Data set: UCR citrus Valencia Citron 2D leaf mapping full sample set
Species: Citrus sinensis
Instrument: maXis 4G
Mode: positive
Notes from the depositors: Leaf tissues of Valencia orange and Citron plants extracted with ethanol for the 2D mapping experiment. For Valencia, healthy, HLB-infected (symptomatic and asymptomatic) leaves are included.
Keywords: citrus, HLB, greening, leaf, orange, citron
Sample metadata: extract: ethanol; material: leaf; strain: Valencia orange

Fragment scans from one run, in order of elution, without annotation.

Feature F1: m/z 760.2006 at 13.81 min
[299.059, 100]
[371.100, 79]
[355.067, 75]
[225.041, 70]
[373.096, 38]
[223.064, 29]
[356.069, 28]
[285.010, 25]
[286.009, 25]
[300.060, 25]
[207.033, 23]
[359.023, 21]
[760.192, 19]
[429.087, 18]
[281.050, 18]
[283.028, 16]
[297.081, 15]
[301.062, 14]
[209.007, 13]
[372.104, 13]
[287.014, 12]
[341.024, 12]
[267.003, 11]
[268.977, 11]
[91.054, 11]
[226.042, 11]
[357.073, 10]
[445.122, 10]

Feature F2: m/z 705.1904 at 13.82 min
[705.188, 100]
[645.366, 54]
[646.372, 39]
[373.099, 15]
[371.097, 13]
[299.082, 8]
[446.116, 7]
[447.126, 7]
[359.028, 7]
[372.099, 6]
[647.377, 6]
[357.066, 6]
[301.056, 6]
[299.057, 6]
[356.072, 6]
[297.080, 5]
[445.117, 4]
[448.125, 4]
[225.054, 4]
[343.008, 4]
[287.009, 4]
[225.041, 4]
[302.068, 4]
[355.079, 3]
[701.432, 3]
[430.084, 3]
[300.083, 3]
[360.024, 3]

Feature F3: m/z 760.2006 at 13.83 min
[299.060, 100]
[355.070, 98]
[225.043, 89]
[223.064, 71]
[371.100, 64]
[285.008, 54]
[356.070, 33]
[429.089, 31]
[266.998, 31]
[301.058, 30]
[372.098, 30]
[359.024, 27]
[268.985, 23]
[267.995, 22]
[760.201, 22]
[281.055, 17]
[300.057, 17]
[207.018, 15]
[224.063, 15]
[227.043, 15]
[149.040, 14]
[287.009, 12]
[226.040, 12]
[745.470, 12]
[283.032, 11]
[373.079, 11]
[91.053, 11]
[705.157, 11]

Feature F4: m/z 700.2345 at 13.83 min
[645.372, 100]
[355.070, 66]
[299.059, 63]
[371.102, 56]
[225.042, 41]
[285.010, 39]
[373.100, 25]
[359.027, 24]
[446.120, 24]
[167.057, 23]
[646.368, 23]
[356.073, 21]
[267.001, 20]
[445.110, 20]
[223.062, 20]
[372.101, 18]
[300.065, 16]
[357.064, 15]
[149.042, 13]
[283.035, 13]
[281.048, 12]
[226.043, 12]
[265.029, 12]
[267.998, 12]
[360.022, 12]
[301.049, 11]
[297.080, 10]
[623.381, 10]

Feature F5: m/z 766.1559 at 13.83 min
[766.157, 100]
[299.064, 52]
[373.099, 50]
[227.039, 47]
[705.183, 29]
[301.054, 27]
[300.061, 26]
[225.041, 24]
[706.190, 22]
[707.192, 20]
[283.046, 19]
[266.999, 18]
[358.072, 17]
[762.193, 17]
[355.059, 15]
[361.019, 13]
[209.015, 12]
[197.072, 12]
[223.060, 12]
[763.509, 12]
[431.092, 11]
[159.119, 11]
[448.111, 11]
[764.494, 11]
[219.086, 11]
[224.061, 11]
[184.993, 10]
[285.002, 10]

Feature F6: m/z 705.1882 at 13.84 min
[705.191, 100]
[373.096, 18]
[371.101, 12]
[645.366, 12]
[372.100, 11]
[357.068, 9]
[300.060, 8]
[285.009, 8]
[646.370, 8]
[223.062, 6]
[299.062, 6]
[355.067, 6]
[356.074, 5]
[301.065, 5]
[446.118, 4]
[430.090, 4]
[225.053, 4]
[298.080, 4]
[445.117, 4]
[361.020, 4]
[286.008, 4]
[297.087, 3]
[374.095, 3]
[375.102, 3]
[431.093, 3]
[447.111, 3]
[223.024, 3]
[359.025, 2]

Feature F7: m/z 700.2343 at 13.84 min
[371.101, 100]
[355.069, 84]
[225.041, 82]
[299.063, 81]
[372.102, 72]
[445.120, 69]
[645.368, 47]
[285.009, 41]
[429.085, 39]
[646.371, 35]
[300.065, 33]
[297.082, 33]
[281.055, 32]
[223.061, 28]
[286.015, 26]
[209.008, 26]
[647.370, 19]
[227.040, 18]
[359.018, 18]
[341.024, 17]
[360.023, 16]
[301.067, 16]
[446.113, 15]
[361.025, 15]
[283.035, 15]
[356.061, 15]
[167.053, 15]
[373.104, 15]

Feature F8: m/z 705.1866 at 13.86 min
[705.190, 100]
[646.375, 22]
[356.066, 21]
[355.069, 15]
[371.098, 15]
[447.117, 15]
[645.363, 15]
[299.072, 11]
[373.092, 10]
[227.039, 10]
[225.044, 9]
[301.059, 9]
[372.097, 9]
[357.069, 9]
[431.089, 8]
[300.054, 8]
[216.983, 7]
[224.061, 7]
[298.089, 7]
[634.063, 7]
[285.002, 7]
[282.061, 6]
[268.002, 6]
[297.081, 6]
[375.089, 6]
[647.368, 6]
[432.091, 6]
[445.117, 6]

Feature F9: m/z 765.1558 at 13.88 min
[765.151, 100]
[371.099, 26]
[225.038, 18]
[373.094, 18]
[299.054, 13]
[355.067, 12]
[763.494, 12]
[372.094, 12]
[223.056, 11]
[357.065, 10]
[227.041, 9]
[762.209, 9]
[285.006, 9]
[224.063, 7]
[286.012, 7]
[356.059, 7]
[359.028, 7]
[191.002, 7]
[374.097, 7]
[300.070, 7]
[226.047, 6]
[298.082, 6]
[228.035, 6]
[297.080, 5]
[361.026, 5]
[763.202, 5]
[301.067, 4]
[91.057, 4]

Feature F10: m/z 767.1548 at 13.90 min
[765.158, 100]
[767.162, 45]
[763.510, 8]
[431.095, 8]
[373.102, 7]
[267.003, 7]
[750.186, 6]
[764.831, 5]
[712.390, 4]
[371.092, 4]
[301.065, 4]
[357.044, 4]
[229.032, 4]
[303.063, 4]
[193.001, 4]
[223.068, 4]
[226.040, 4]
[227.019, 3]
[287.026, 3]
[298.083, 3]
[361.012, 3]
[374.106, 3]
[197.008, 3]
[283.065, 3]
[731.068, 3]
[764.660, 3]
[285.028, 3]
[372.100, 3]

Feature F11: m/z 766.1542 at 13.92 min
[766.165, 100]
[225.041, 34]
[300.064, 34]
[227.024, 25]
[357.088, 22]
[268.002, 21]
[287.009, 20]
[285.020, 18]
[299.060, 18]
[373.661, 18]
[223.069, 17]
[133.098, 16]
[168.038, 16]
[372.110, 16]
[693.987, 16]
[764.492, 16]
[428.132, 15]
[196.981, 14]
[227.938, 14]
[281.050, 14]
[763.556, 14]
[764.203, 14]
[207.020, 13]
[284.040, 13]
[355.064, 13]
[429.761, 13]
[762.517, 13]
[210.990, 12]

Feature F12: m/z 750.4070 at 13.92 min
[709.387, 100]
[711.382, 60]
[710.391, 33]
[694.358, 18]
[693.353, 17]
[712.390, 17]
[219.089, 13]
[695.349, 11]
[489.152, 10]
[297.219, 8]
[713.401, 8]
[184.887, 7]
[353.081, 7]
[174.137, 7]
[283.038, 7]
[695.408, 7]
[387.199, 7]
[490.175, 7]
[639.532, 7]
[655.318, 7]
[317.021, 6]
[586.036, 6]
[269.094, 6]
[233.141, 6]
[491.173, 6]
[654.329, 6]
[191.142, 5]
[331.133, 5]
